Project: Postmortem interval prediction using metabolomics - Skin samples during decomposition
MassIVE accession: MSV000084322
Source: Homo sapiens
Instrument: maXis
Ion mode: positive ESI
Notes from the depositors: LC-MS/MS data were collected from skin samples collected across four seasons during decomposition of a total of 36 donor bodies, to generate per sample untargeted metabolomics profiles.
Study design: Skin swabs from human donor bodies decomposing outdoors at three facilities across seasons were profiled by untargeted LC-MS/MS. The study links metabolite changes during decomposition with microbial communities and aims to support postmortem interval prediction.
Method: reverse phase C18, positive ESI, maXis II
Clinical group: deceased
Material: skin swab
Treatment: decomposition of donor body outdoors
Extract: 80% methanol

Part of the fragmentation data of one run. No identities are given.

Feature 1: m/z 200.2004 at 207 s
	(95.089 869)
	(107.090 843)
	(109.098 999)
	(137.089 791)
	(145.092 597)
	(166.126 661)
	(178.995 740)
	(183.139 752)
	(196.086 636)
	(198.189 623)

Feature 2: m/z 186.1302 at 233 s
	(97.064 66)
	(145.109 212)
	(152.870 66)
	(153.098 260)
	(163.115 999)
	(164.115 209)
	(167.104 194)
	(181.104 154)
	(181.128 249)
	(186.134 135)

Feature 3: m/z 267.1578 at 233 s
	(138.126 120)
	(204.178 171)
	(221.151 111)
	(233.022 136)
	(233.155 162)
	(247.035 101)
	(249.157 94)
	(250.180 77)
	(257.059 105)
	(267.156 999)

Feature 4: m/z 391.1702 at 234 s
	(219.074 257)
	(245.142 338)
	(253.153 205)
	(293.117 210)
	(343.180 196)
	(348.002 202)
	(355.209 255)
	(389.186 362)
	(389.212 274)
	(391.172 999)

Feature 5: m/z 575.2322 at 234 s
	(233.082 78)
	(261.110 214)
	(262.101 57)
	(337.107 409)
	(338.109 78)
	(365.136 999)
	(365.196 84)
	(366.139 181)
	(368.138 57)
	(573.322 49)

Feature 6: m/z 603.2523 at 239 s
	(261.102 108)
	(277.192 96)
	(278.141 78)
	(291.108 94)
	(293.180 191)
	(322.184 70)
	(337.095 202)
	(365.136 999)
	(366.134 164)
	(600.330 87)

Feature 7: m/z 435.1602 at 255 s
	(175.111 24)
	(235.136 22)
	(295.156 14)
	(296.163 17)
	(317.135 14)
	(433.149 13)
	(433.213 30)
	(433.245 20)
	(433.284 12)
	(435.160 999)

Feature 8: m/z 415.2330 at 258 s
	(130.119 469)
	(189.053 398)
	(189.101 661)
	(209.077 383)
	(261.087 580)
	(261.113 767)
	(272.203 429)
	(272.218 540)
	(293.181 409)
	(302.232 999)

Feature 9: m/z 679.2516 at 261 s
	(337.104 462)
	(338.103 91)
	(365.133 999)
	(365.201 37)
	(366.137 218)
	(367.136 35)
	(471.192 49)

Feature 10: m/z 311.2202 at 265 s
	(93.073 853)
	(133.109 696)
	(158.092 718)
	(173.133 640)
	(191.160 628)
	(191.179 684)
	(193.121 999)
	(205.167 797)
	(267.016 707)
	(295.197 786)

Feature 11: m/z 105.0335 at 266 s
	(105.033 999)
	(105.076 122)
	(105.157 37)

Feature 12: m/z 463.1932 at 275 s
	(149.023 178)
	(149.056 227)
	(193.073 129)
	(237.073 298)
	(240.137 142)
	(341.094 270)
	(342.094 171)
	(403.176 168)
	(461.264 127)
	(463.190 999)

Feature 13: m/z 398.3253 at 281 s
	(95.086 287)
	(183.095 211)
	(209.164 211)
	(212.205 317)
	(214.207 999)
	(235.181 208)
	(284.220 356)
	(325.137 214)
	(379.182 217)
	(398.327 945)

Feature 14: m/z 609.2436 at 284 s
	(227.162 264)
	(239.062 264)
	(253.143 257)
	(256.168 264)
	(353.100 277)
	(365.126 485)
	(371.189 398)
	(490.217 414)
	(549.223 999)
	(550.250 314)

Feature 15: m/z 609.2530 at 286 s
	(261.118 101)
	(293.174 120)
	(337.081 102)
	(365.098 123)
	(365.133 410)
	(366.128 93)
	(406.280 96)
	(607.312 107)
	(607.399 112)
	(609.250 999)

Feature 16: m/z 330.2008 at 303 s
	(105.026 114)
	(149.025 165)
	(149.060 999)
	(165.058 129)
	(181.120 132)
	(189.112 165)
	(311.194 115)
	(312.170 120)
	(316.126 129)
	(328.243 134)

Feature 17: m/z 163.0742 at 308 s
	(105.016 63)
	(105.035 419)
	(106.030 67)
	(131.045 78)
	(163.078 999)

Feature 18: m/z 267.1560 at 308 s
	(141.099 135)
	(151.115 140)
	(183.137 114)
	(194.117 126)
	(228.062 128)
	(235.136 128)
	(245.029 114)
	(249.054 128)
	(251.176 119)
	(267.154 999)

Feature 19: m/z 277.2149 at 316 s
	(92.059 632)
	(113.079 574)
	(123.120 999)
	(133.107 574)
	(151.109 632)
	(163.099 620)
	(209.205 723)
	(211.055 632)
	(237.223 632)
	(274.198 666)

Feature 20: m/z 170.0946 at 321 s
	(93.060 364)
	(95.090 239)
	(123.085 180)
	(125.095 285)
	(170.097 999)

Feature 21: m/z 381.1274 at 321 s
	(147.088 113)
	(193.046 113)
	(210.162 119)
	(219.013 122)
	(293.135 119)
	(293.251 179)
	(344.183 124)
	(379.126 292)
	(379.161 202)
	(381.125 999)

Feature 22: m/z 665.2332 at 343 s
	(337.105 503)
	(338.103 70)
	(351.119 999)
	(352.124 179)

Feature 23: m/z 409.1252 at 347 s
	(259.165 93)
	(265.103 113)
	(279.230 134)
	(289.183 92)
	(321.287 130)
	(322.290 168)
	(393.345 166)
	(407.150 92)
	(407.276 93)
	(409.123 999)

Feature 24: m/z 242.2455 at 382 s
	(107.055 104)
	(159.094 124)
	(201.176 395)
	(225.232 32)
	(226.171 124)
	(242.246 999)

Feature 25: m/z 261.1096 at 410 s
	(163.145 78)
	(218.181 89)
	(231.079 39)
	(245.204 54)
	(256.901 19)
	(261.108 999)

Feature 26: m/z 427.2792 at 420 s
	(159.109 84)
	(173.093 74)
	(185.140 91)
	(195.064 72)
	(240.131 78)
	(251.145 75)
	(352.054 76)
	(408.319 123)
	(425.347 143)
	(427.283 999)

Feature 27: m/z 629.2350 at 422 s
	(261.107 139)
	(262.114 51)
	(287.077 36)
	(337.099 82)
	(409.071 33)
	(409.123 237)
	(410.131 36)
	(507.211 86)
	(627.386 42)
	(629.230 999)

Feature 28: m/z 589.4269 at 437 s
	(295.229 97)
	(309.238 102)
	(317.171 191)
	(345.241 89)
	(360.770 89)
	(396.191 128)
	(411.364 226)
	(412.371 88)
	(587.303 159)
	(589.428 999)

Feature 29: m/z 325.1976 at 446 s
	(136.995 40)
	(155.101 43)
	(171.119 35)
	(214.136 28)
	(263.232 40)
	(265.130 33)
	(285.276 27)
	(323.199 33)
	(323.308 31)
	(325.195 999)

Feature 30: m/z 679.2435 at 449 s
	(175.131 72)
	(337.103 732)
	(338.102 116)
	(339.269 52)
	(365.080 142)
	(365.135 999)
	(366.136 320)
	(408.242 64)
	(467.268 61)
	(677.500 60)

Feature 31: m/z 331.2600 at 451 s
	(105.071 465)
	(109.103 191)
	(120.080 191)
	(149.036 539)
	(149.060 608)
	(150.060 276)
	(187.115 189)
	(203.173 202)
	(329.250 752)
	(331.262 999)

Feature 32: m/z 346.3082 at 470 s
	(105.047 30)
	(105.067 159)
	(106.034 29)
	(106.069 30)
	(122.095 152)
	(123.098 31)
	(164.040 29)
	(199.091 30)
	(276.268 30)
	(346.306 999)

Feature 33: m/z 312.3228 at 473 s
	(98.107 137)
	(111.115 180)
	(149.024 227)
	(149.062 279)
	(207.081 151)
	(219.205 113)
	(239.242 268)
	(297.277 198)
	(310.303 216)
	(312.320 999)

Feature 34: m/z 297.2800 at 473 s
	(105.062 796)
	(149.129 686)
	(157.109 577)
	(163.064 749)
	(184.144 967)
	(277.214 593)
	(278.161 765)
	(279.201 858)
	(279.232 999)
	(295.222 796)

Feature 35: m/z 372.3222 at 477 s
	(88.099 59)
	(93.077 50)
	(109.099 51)
	(111.100 52)
	(122.098 79)
	(149.059 66)
	(245.211 50)
	(264.264 74)
	(343.061 48)
	(372.319 999)

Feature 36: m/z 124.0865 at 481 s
	(81.854 48)
	(124.084 999)

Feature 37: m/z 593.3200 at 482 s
	(95.076 315)
	(99.022 447)
	(165.132 415)
	(295.186 363)
	(309.258 321)
	(408.234 363)
	(454.233 342)
	(590.457 794)
	(591.429 999)
	(591.464 584)

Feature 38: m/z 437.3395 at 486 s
	(227.178 20)
	(263.173 27)
	(267.205 21)
	(271.145 21)
	(283.156 21)
	(389.255 20)
	(407.282 21)
	(419.308 22)
	(421.353 24)
	(437.339 999)

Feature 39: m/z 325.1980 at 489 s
	(109.103 110)
	(156.183 127)
	(172.167 172)
	(173.989 141)
	(191.178 192)
	(193.165 206)
	(213.171 181)
	(241.131 166)
	(323.188 234)
	(325.194 999)

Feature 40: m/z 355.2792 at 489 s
	(75.025 121)
	(161.118 198)
	(181.165 157)
	(237.190 124)
	(238.216 139)
	(331.286 358)
	(339.326 201)
	(353.217 160)
	(353.284 160)
	(355.282 999)

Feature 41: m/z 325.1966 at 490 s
	(89.056 81)
	(137.131 89)
	(249.254 88)
	(256.264 116)
	(265.245 91)
	(267.264 140)
	(270.266 103)
	(285.212 95)
	(285.279 504)
	(325.199 999)

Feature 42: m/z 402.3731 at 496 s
	(86.099 279)
	(88.113 185)
	(93.072 158)
	(154.995 169)
	(191.171 169)
	(290.254 209)
	(315.266 175)
	(322.302 169)
	(336.270 160)
	(402.370 999)

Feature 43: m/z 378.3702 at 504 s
	(88.114 210)
	(95.089 123)
	(114.089 78)
	(137.091 91)
	(196.167 60)
	(226.212 64)
	(255.252 71)
	(279.241 66)
	(282.281 68)
	(378.375 999)

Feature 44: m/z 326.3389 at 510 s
	(152.192 18)
	(163.135 30)
	(188.093 33)
	(211.165 63)
	(256.229 39)
	(256.259 84)
	(257.269 33)
	(269.219 27)
	(319.396 16)
	(326.339 999)

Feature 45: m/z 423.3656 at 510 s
	(121.104 307)
	(135.117 325)
	(165.053 316)
	(180.989 999)
	(235.256 298)
	(241.198 330)
	(293.112 463)
	(311.123 472)
	(327.262 293)
	(389.321 293)

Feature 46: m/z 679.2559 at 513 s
	(117.097 124)
	(143.116 82)
	(189.176 77)
	(211.145 94)
	(337.102 818)
	(338.102 147)
	(365.137 999)
	(366.121 192)
	(677.395 155)
	(677.465 312)

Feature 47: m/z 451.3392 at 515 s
	(153.089 686)
	(177.154 951)
	(178.176 891)
	(204.138 734)
	(294.262 843)
	(366.133 650)
	(399.315 626)
	(433.433 650)
	(434.728 698)
	(436.391 999)

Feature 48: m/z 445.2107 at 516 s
	(132.099 661)
	(167.073 826)
	(170.978 676)
	(179.065 623)
	(259.025 999)
	(315.101 878)
	(389.155 526)
	(427.357 586)
	(443.307 938)
	(443.353 991)

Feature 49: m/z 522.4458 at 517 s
	(224.205 999)
	(225.198 224)
	(227.085 151)
	(239.171 160)
	(242.211 841)
	(282.170 139)
	(504.435 472)
	(519.499 151)
	(520.381 179)
	(520.416 194)

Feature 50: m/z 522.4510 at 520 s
	(157.101 294)
	(170.159 283)
	(224.201 999)
	(225.211 398)
	(242.193 501)
	(243.208 315)
	(323.280 236)
	(504.436 566)
	(520.452 240)
	(522.456 584)

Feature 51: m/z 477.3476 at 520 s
	(132.092 986)
	(137.011 675)
	(151.078 648)
	(183.067 634)
	(235.192 999)
	(279.250 662)
	(321.279 810)
	(334.211 715)
	(416.323 702)
	(475.392 715)

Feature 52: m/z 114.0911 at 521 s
	(113.096 196)
	(114.092 999)
	(114.378 41)

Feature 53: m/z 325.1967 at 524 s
	(149.945 37)
	(295.008 37)
	(323.132 120)
	(325.194 999)

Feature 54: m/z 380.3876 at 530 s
	(114.039 273)
	(182.135 154)
	(184.166 209)
	(245.167 190)
	(268.292 479)
	(324.309 154)
	(343.225 196)
	(349.313 145)
	(378.319 148)
	(380.383 999)

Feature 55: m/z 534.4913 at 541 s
	(151.113 303)
	(236.236 501)
	(251.234 281)
	(262.256 735)
	(269.204 246)
	(278.206 246)
	(488.825 290)
	(516.486 999)
	(517.478 459)
	(534.487 272)

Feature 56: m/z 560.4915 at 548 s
	(252.276 332)
	(261.244 261)
	(264.275 609)
	(270.217 282)
	(275.151 294)
	(280.231 265)
	(542.401 278)
	(542.446 999)
	(542.504 999)
	(543.503 427)

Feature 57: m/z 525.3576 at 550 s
	(189.017 241)
	(201.086 184)
	(238.198 201)
	(264.268 218)
	(285.286 184)
	(313.296 184)
	(325.322 198)
	(504.461 379)
	(523.512 563)
	(525.352 999)

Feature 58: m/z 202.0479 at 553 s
	(98.041 68)
	(116.090 64)
	(180.795 39)
	(183.138 150)
	(202.048 999)

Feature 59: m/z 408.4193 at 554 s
	(111.120 742)
	(123.081 999)
	(160.123 931)
	(170.155 796)
	(215.142 688)
	(215.176 661)
	(254.246 945)
	(255.195 958)
	(268.271 702)
	(406.384 661)

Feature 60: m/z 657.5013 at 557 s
	(108.096 60)
	(117.093 55)
	(147.115 62)
	(149.095 65)
	(175.097 52)
	(205.099 58)
	(265.256 55)
	(319.215 62)
	(395.291 77)
	(657.506 999)

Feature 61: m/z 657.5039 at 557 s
	(265.135 93)
	(307.275 133)
	(341.279 106)
	(375.245 167)
	(379.274 95)
	(379.304 93)
	(639.502 116)
	(655.497 139)
	(655.541 91)
	(657.506 999)

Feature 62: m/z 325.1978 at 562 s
	(153.178 74)
	(186.810 74)
	(198.008 74)
	(228.165 74)
	(279.906 95)
	(280.299 149)
	(323.231 149)
	(325.200 999)

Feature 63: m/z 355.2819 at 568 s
	(126.990 50)
	(163.146 104)
	(165.104 50)
	(187.098 123)
	(251.172 50)
	(327.384 148)
	(328.917 53)
	(335.185 64)
	(353.332 126)
	(355.279 999)

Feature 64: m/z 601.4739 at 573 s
	(101.098 53)
	(170.087 47)
	(319.185 111)
	(319.224 216)
	(365.121 117)
	(446.369 49)
	(598.401 51)
	(599.341 49)
	(599.461 45)
	(601.475 999)

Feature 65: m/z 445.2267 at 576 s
	(249.232 587)
	(285.031 775)
	(315.088 887)
	(333.105 999)
	(364.969 562)
	(389.180 812)
	(427.345 537)
	(429.384 850)
	(443.296 612)
	(443.323 850)

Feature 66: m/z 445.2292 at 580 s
	(95.089 154)
	(132.102 127)
	(164.140 124)
	(235.218 121)
	(259.026 139)
	(333.124 136)
	(346.198 154)
	(389.166 311)
	(443.285 151)
	(445.224 999)

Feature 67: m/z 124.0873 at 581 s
	(97.064 98)
	(124.088 999)

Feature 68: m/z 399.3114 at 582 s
	(198.125 134)
	(277.206 181)
	(381.317 82)
	(393.921 42)
	(397.255 89)
	(397.366 80)
	(397.427 85)
	(399.309 999)

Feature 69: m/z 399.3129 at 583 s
	(118.096 187)
	(163.110 203)
	(339.110 309)
	(376.844 211)
	(397.300 171)
	(399.316 999)

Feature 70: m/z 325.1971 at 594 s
	(184.141 88)
	(213.954 27)
	(223.834 29)
	(233.913 59)
	(269.130 71)
	(276.204 35)
	(323.163 32)
	(325.198 999)

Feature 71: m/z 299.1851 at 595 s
	(90.971 140)
	(233.069 140)
	(252.883 198)
	(280.242 222)
	(297.174 150)
	(299.185 999)

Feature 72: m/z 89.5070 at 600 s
	(78.001 153)
	(82.941 36)
	(87.004 999)
	(87.998 52)
